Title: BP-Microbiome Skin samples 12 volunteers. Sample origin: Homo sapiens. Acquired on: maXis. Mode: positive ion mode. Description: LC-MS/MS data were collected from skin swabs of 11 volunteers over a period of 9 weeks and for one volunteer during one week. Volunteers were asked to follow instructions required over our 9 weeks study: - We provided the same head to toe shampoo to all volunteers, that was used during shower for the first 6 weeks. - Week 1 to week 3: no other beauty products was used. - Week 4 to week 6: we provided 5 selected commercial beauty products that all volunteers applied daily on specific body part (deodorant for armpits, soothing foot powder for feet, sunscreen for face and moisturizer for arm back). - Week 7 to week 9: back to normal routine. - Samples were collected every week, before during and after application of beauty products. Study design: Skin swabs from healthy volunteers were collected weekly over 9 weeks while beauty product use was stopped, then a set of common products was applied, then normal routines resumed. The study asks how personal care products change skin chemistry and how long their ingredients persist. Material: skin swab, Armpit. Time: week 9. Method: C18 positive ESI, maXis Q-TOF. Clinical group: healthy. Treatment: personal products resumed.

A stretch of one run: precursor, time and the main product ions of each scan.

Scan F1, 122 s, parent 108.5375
m/z	Abundance [%]
87.0029	27.59
88.3954	20.83
95.0289	35.94
97.5127	35.40
98.5113	100.00

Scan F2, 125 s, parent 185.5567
m/z	Abundance [%]
83.0892	24.50
99.9650	30.47
102.9464	47.68
107.0877	100.00
109.1007	43.04
109.9766	26.49
130.0215	23.18
139.0425	27.15
139.1082	30.47
151.0733	35.77
151.1149	13.24
156.0368	37.74
157.0641	43.04
157.9797	17.22
160.0578	20.53
162.0027	40.41
165.0430	21.85
166.0610	92.04
175.0454	43.70
175.0703	90.72

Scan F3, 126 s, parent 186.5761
m/z	Abundance [%]
101.0492	30.98
128.0008	16.43
130.0398	30.05
139.9984	18.31
142.1256	13.61
145.9548	26.29
145.9884	20.19
148.0492	9.39
150.0125	17.37
157.0542	33.81
159.9800	36.16
165.0429	36.62
166.0432	30.52
166.0611	100.00
170.0866	26.76
175.0655	51.17
178.0699	26.76
184.0859	24.88

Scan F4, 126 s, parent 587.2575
m/z	Abundance [%]
123.0390	33.74
183.0432	39.38
203.0362	37.50
212.0598	38.75
217.0309	35.62
219.0613	36.87
220.0805	41.87
221.0459	33.74
224.9913	32.50
257.1534	34.38
268.0927	35.62
269.0802	35.01
270.1117	51.86
292.1560	35.01
297.1376	48.12
313.1133	55.62
317.9828	33.74
329.1095	39.38
384.1294	37.50
450.6978	40.62
457.1844	34.38
587.2609	100.00

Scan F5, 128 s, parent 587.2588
m/z	Abundance [%]
183.0538	53.96
201.0780	44.43
223.0899	48.41
223.9607	56.35
241.9744	37.30
268.0977	46.83
269.0737	41.26
275.1631	84.91
297.1449	59.52
312.9866	44.43
318.1352	42.07
320.1203	38.89
353.1254	38.09
367.0976	53.17
428.0013	42.85
436.9929	42.85
444.1907	45.24
450.1684	44.43
450.6704	46.02
483.2047	42.07
585.3716	40.48
587.2538	100.00

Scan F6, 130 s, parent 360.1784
m/z	Abundance [%]
92.8881	45.53
105.0332	86.62
120.9881	39.28
124.0089	46.44
152.0205	55.37
159.1112	43.75
162.0054	46.44
163.0744	100.00
172.0574	41.06
181.0471	83.94
191.1075	41.06
232.0833	46.44
236.1347	36.60
247.1348	39.28
277.2147	37.50
289.1194	37.50
313.0991	19.64
313.2082	40.19
321.1419	45.53
330.9048	42.85
343.1150	46.44
358.0962	36.60

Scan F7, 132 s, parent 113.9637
m/z	Abundance [%]
90.0195	100.00

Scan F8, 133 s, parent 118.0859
m/z	Abundance [%]
89.7726	1.47
118.0870	100.00

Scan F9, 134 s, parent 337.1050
m/z	Abundance [%]
174.9008	39.38
203.1324	36.23
223.0571	25.20
273.0237	16.54
273.1091	27.56
281.9511	4.72
307.9356	37.79
317.1890	30.71
319.2847	33.08
337.1082	100.00

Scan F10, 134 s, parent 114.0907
m/z	Abundance [%]
97.0647	29.15
114.0909	100.00

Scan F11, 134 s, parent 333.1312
m/z	Abundance [%]
97.0627	23.07
120.0801	23.58
138.0668	27.69
147.0446	29.74
149.0602	100.00
149.0878	44.60
150.0611	27.17
151.0758	31.27
167.0693	41.02
183.0972	11.79
191.0497	7.18
230.9247	28.20
239.1438	29.74
247.0878	13.84
250.9682	23.07
255.1075	11.28
271.1089	25.12
280.0417	20.00
291.0017	28.20
292.7031	34.86
317.9967	10.77

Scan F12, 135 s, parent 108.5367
m/z	Abundance [%]
87.0085	6.63
87.7387	4.42
89.5053	16.72
89.6728	7.26
96.0041	14.51
97.5145	36.91
97.7966	4.42
98.2059	19.87
98.5129	100.00
106.5125	11.36

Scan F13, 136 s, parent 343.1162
m/z	Abundance [%]
106.0382	48.22
130.9322	9.82
133.0814	41.06
139.0122	63.38
140.0783	34.81
155.1047	62.50
163.0804	100.00
209.0943	39.28
212.1003	33.94
216.1289	45.53
268.1614	33.94
268.9204	33.94
275.1302	29.47
303.2964	15.17
325.1980	48.22
341.2778	55.37
343.1140	33.94

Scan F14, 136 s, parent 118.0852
m/z	Abundance [%]
99.9551	14.06
118.0863	100.00

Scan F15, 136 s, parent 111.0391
m/z	Abundance [%]
84.0178	7.90
87.0030	96.07
88.9364	72.36
96.0126	81.59
97.0295	100.00
99.0133	52.65

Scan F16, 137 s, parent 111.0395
m/z	Abundance [%]
74.9750	62.35
79.0198	100.00
87.0067	79.20
96.0100	68.85
97.0275	92.19
99.0153	67.53
100.0684	38.96
111.0404	61.04

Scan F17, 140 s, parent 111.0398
m/z	Abundance [%]
87.0048	26.93
88.0221	65.92
90.9480	28.03
97.0264	72.51
99.0150	100.00
99.8578	24.17
100.9194	10.44
105.0263	30.22
105.1282	11.54

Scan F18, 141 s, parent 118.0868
m/z	Abundance [%]
80.9466	15.25
118.0880	100.00

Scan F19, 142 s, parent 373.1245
m/z	Abundance [%]
125.9914	36.50
165.0228	27.73
185.0852	36.50
206.0556	42.33
209.0943	32.13
209.1892	35.03
225.1315	35.03
235.1186	40.14
237.0704	30.66
293.2206	27.73
300.8538	13.13
304.9536	32.84
335.9978	4.38
350.8766	34.30
354.2359	27.73
356.1954	4.38
373.1270	100.00

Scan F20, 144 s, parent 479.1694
m/z	Abundance [%]
139.0777	40.48
167.0718	27.78
170.0527	53.17
185.0768	43.65
194.0563	40.48
195.0573	100.00
197.0837	27.78
209.0969	36.50
229.1006	28.56
239.0976	39.67
259.9243	46.02
263.0872	36.50
281.1058	45.24
282.1012	44.43
311.2303	35.72
383.0388	29.37
385.2167	46.02
418.9805	29.37
435.9002	31.74
450.9696	38.09
476.2162	31.74
477.1059	28.56

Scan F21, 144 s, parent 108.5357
m/z	Abundance [%]
81.9389	64.01
87.0037	100.00
89.9629	37.99
96.0080	60.99
97.9322	49.00
98.0188	64.01
100.0425	27.00
105.0160	93.02

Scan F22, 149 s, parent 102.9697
m/z	Abundance [%]
79.0162	40.58
88.0251	100.00
97.0254	42.04
99.5287	36.23

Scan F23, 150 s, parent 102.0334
m/z	Abundance [%]
89.0132	83.06
89.1108	37.28
97.0305	100.00

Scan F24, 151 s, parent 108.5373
m/z	Abundance [%]
87.2757	2.97
98.0169	6.93
98.5137	100.00
98.6339	15.34
98.6990	7.92
98.7761	11.38
98.9698	3.96
99.0509	8.42

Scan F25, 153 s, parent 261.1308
m/z	Abundance [%]
97.0823	46.00
125.0180	45.26
163.1179	32.13
165.1247	7.30
169.1208	31.40
178.9435	40.87
186.1059	36.50
187.0318	48.90
187.0971	25.54
209.1170	28.47
226.1464	32.84
227.1250	43.07
228.1598	35.77
234.0344	59.13
241.9184	65.67
243.0501	32.13
243.1211	41.60
244.1218	43.80
261.1288	100.00

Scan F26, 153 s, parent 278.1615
m/z	Abundance [%]
101.0611	43.90
123.0807	38.13
132.9689	32.37
142.0923	25.17
151.0586	26.61
151.0782	37.40
151.1881	38.13
159.1161	25.17
187.0971	9.35
190.0809	23.74
191.0908	30.22
206.9380	38.13
225.1401	17.26
231.1301	10.07
243.1256	100.00
253.8706	25.90
259.1621	12.95
263.1423	24.46

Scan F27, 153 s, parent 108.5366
m/z	Abundance [%]
87.0034	100.00
90.9611	70.21
96.0099	62.50
99.0112	25.00
107.0239	5.77

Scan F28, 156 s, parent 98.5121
m/z	Abundance [%]
98.5154	50.93
98.9856	39.82
99.0020	100.00

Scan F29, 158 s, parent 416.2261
m/z	Abundance [%]
123.1160	22.52
136.0653	8.24
149.0012	38.45
159.0635	27.47
161.1158	24.72
196.9275	32.96
202.1052	34.62
202.1334	28.03
216.1192	65.92
242.1381	33.52
262.9361	23.62
272.0195	21.97
278.9084	26.93
283.1573	40.65
308.0925	26.93
331.1179	24.72
351.1704	12.08
388.2778	23.07
399.9749	29.13
414.2253	24.17
414.2657	24.72
416.2227	100.00

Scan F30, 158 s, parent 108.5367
m/z	Abundance [%]
87.0057	100.00
97.0098	76.56
